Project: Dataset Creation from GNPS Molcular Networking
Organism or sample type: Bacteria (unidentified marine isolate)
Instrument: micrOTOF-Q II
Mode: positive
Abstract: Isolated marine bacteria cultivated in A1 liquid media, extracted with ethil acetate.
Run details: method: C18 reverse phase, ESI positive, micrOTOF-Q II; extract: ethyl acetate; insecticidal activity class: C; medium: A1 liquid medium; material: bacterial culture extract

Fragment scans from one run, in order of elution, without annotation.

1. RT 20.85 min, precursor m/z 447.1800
strong (>30%): 265.067 356.122
medium (5-30%): 103.035 109.056 149.118 276.106 311.210 357.132 390.274 413.269 429.385 432.202 445.222 445.301

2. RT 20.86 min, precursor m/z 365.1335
strong (>30%): 365.128
medium (5-30%): 91.053 97.059 101.017 107.014 255.067 303.199 346.199 363.221
weak (<5%): 144.059 145.106 277.212 331.185 331.359

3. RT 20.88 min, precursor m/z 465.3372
strong (>30%): 107.091 109.062 117.069 130.061 144.104 304.140 317.189 318.153 325.192 372.102 396.279 420.216 433.228 463.340

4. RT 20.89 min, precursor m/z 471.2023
strong (>30%): 91.048 370.189 396.170
medium (5-30%): 92.052 119.082 266.108 278.131 299.253 312.161 334.146 392.262 397.176 435.259 469.302

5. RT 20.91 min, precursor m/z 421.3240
strong (>30%): 421.319
medium (5-30%): 147.110 255.269 269.093 272.086 273.050 288.113 301.216 303.174 310.243 388.241 419.228 419.341
weak (<5%): 346.271

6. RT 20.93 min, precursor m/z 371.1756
strong (>30%): 91.050 371.176
medium (5-30%): 92.056
weak (<5%): 369.188

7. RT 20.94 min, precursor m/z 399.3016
strong (>30%): 399.301
medium (5-30%): 283.260
weak (<5%): 98.091 119.077 121.097 135.084 259.160 281.110 315.216 317.252 343.222 354.198 372.310 381.205

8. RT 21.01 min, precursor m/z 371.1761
strong (>30%): 91.049 371.173
weak (<5%): 92.053 119.073 283.254 310.297 354.256 369.253 369.388

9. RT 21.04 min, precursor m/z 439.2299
strong (>30%): 280.142
medium (5-30%): 281.135 308.134 309.137 368.261 405.240 437.288
weak (<5%): 105.072 119.082 285.349 301.150 307.131 367.255 423.267

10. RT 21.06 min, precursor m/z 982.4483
strong (>30%): 273.094 315.179 389.218 409.224 429.202 431.200 482.161 498.226 530.264 535.321 603.272 689.279 693.368 966.484

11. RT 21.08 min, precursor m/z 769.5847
strong (>30%): 132.011 309.099 316.187 317.179 335.213 389.261 393.158 411.349 579.545 655.485 672.513 673.543 677.476 767.519

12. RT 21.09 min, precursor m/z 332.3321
strong (>30%): 332.331
medium (5-30%): 91.050
weak (<5%): 92.053

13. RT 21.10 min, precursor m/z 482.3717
strong (>30%): 99.079 115.074 157.125 465.345 466.330 482.366
medium (5-30%): 91.047 117.098 121.100 291.238 331.237 354.175 367.245 480.354

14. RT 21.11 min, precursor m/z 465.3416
strong (>30%): 105.073 107.084 121.061 317.151 320.109 324.237 352.249 366.416 387.261 413.304 429.292 431.289 445.310 463.203

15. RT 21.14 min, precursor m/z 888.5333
strong (>30%): 309.117 310.121 383.330 384.327
medium (5-30%): 97.024 311.115 366.326 385.342 397.262 421.212 501.331 592.242 766.446 776.342

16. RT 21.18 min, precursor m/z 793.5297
strong (>30%): 355.266 367.224 368.231 373.270 374.278
medium (5-30%): 356.265 357.257 385.233 386.242 605.551 606.545 757.503 759.503 776.511

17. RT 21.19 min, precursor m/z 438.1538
strong (>30%): 105.033 280.143 308.139 438.152
medium (5-30%): 106.036 115.068 281.140 303.086 309.143 349.287 367.304 385.307 418.283 436.315

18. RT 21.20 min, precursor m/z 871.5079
strong (>30%): 284.333 322.218 334.253 365.333 384.329 449.260 501.211 550.350 597.433 600.199 602.314 667.496 837.472 838.459

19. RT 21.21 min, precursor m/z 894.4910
strong (>30%): 133.980 289.185 299.115 327.096 345.059 351.192 397.123 428.143 514.286 560.133 577.527 665.789 688.319 741.309

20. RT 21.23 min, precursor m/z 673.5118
strong (>30%): 673.510
medium (5-30%): 118.084
weak (<5%): 154.082 302.095 309.197 317.184 335.223 359.199 411.357 412.343 413.338 461.210 621.377 656.496

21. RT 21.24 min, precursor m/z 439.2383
strong (>30%): 105.035 280.145 308.134
medium (5-30%): 281.140 309.152 437.264
weak (<5%): 349.300 367.294 384.209 420.296

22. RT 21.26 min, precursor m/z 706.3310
strong (>30%): 327.161 345.162 431.194 603.256 628.491 629.502 704.497
medium (5-30%): 99.065 413.180 517.232 540.344 563.498 687.284 689.279

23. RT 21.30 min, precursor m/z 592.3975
strong (>30%): 592.392
weak (<5%): 126.087 288.115 330.172 339.312 375.156 385.175 389.246 406.189 480.222 559.228 573.226 577.336 590.355

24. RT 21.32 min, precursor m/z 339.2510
strong (>30%): 339.249
medium (5-30%): 296.296 337.236
weak (<5%): 94.024 103.048 104.054 130.065 131.081 278.110 283.129 303.211 305.121 322.192 337.122

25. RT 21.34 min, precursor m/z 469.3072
strong (>30%): 469.307
medium (5-30%): 105.060 279.217 297.113 299.252 335.203 385.241 405.214 411.736 449.280 451.301 453.270 467.279 467.364

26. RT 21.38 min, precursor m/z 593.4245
strong (>30%): 593.417
medium (5-30%): 591.364
weak (<5%): 103.056 105.073 280.211 287.126 319.151 339.256 371.237 387.217 418.192 432.998 576.388 590.328

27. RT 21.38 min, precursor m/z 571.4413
strong (>30%): 315.199 333.211 553.424 554.422 571.440
medium (5-30%): 282.276 316.208 356.309 357.307 363.278 426.322 535.385 555.418 569.346

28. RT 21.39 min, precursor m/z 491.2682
strong (>30%): 491.275
medium (5-30%): 149.092 269.123 313.107 354.147 377.231 410.251 436.227
weak (<5%): 95.083 137.096 275.179 459.281 489.307 489.450

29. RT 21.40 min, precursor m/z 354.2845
strong (>30%): 103.081 105.069 310.307 319.224
medium (5-30%): 114.061 130.059 266.114 290.062 291.095 291.171 306.112 317.195 335.173 336.130

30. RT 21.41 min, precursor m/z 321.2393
strong (>30%): 94.028 303.242 304.232 319.223
medium (5-30%): 105.028 115.070 119.081 123.079 257.120 264.149 273.183 281.197 285.170 305.231
